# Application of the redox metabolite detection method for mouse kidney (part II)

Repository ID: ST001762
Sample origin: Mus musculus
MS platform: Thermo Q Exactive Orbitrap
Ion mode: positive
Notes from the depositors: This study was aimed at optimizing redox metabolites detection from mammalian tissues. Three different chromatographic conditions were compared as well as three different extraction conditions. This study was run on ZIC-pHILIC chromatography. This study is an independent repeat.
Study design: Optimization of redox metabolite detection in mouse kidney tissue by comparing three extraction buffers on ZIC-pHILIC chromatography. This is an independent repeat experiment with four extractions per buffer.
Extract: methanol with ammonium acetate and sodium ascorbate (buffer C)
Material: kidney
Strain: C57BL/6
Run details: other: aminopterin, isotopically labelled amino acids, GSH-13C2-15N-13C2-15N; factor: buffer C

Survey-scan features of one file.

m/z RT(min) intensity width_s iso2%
213.033 6.55 1.1e5 13 -
169.026 6.55 1.0e5 15 -
481.011 6.55 9.9e4 7 -
202.107 6.55 9.6e4 31 -
903.819 6.55 8.4e4 12 -
311.995 6.55 8.1e4 10 -
274.164 6.55 7.2e4 9 -
373.066 6.58 7.3e5 10 -
112.050 6.58 7.2e5 21 -
417.029 6.58 6.2e5 12 -
516.426 6.58 5.6e5 101 -
310.071 6.58 4.3e5 13 -
275.160 6.58 3.7e5 19 -
379.238 6.58 3.1e5 157 -
430.108 6.58 3.0e5 13 -
198.087 6.58 2.9e5 16 -
403.033 6.58 2.4e5 12 -
603.060 6.58 2.1e5 10 -
318.131 6.58 2.0e5 15 -
138.061 6.58 1.9e5 13 -
322.072 6.58 1.8e5 12 -
186.112 6.58 1.7e5 27 -
439.012 6.58 1.6e5 13 -
572.489 6.58 1.5e5 50 -
625.042 6.58 1.4e5 7 -
260.125 6.58 1.3e5 13 -
291.010 6.58 1.3e5 18 -
263.171 6.58 1.1e5 13 -
371.128 6.58 1.0e5 19 -
346.053 6.58 9.6e4 12 -
307.059 6.58 8.8e4 10 -
381.051 6.58 8.8e4 6 -
265.014 6.60 6.7e5 15 -
284.197 6.60 5.1e5 102 -
430.122 6.60 2.6e5 13 -
343.161 6.60 1.7e5 24 -
473.025 6.60 1.5e5 9 -
426.198 6.60 1.1e5 13 -
302.969 6.60 1.1e5 13 -
488.184 6.60 8.6e4 15 -
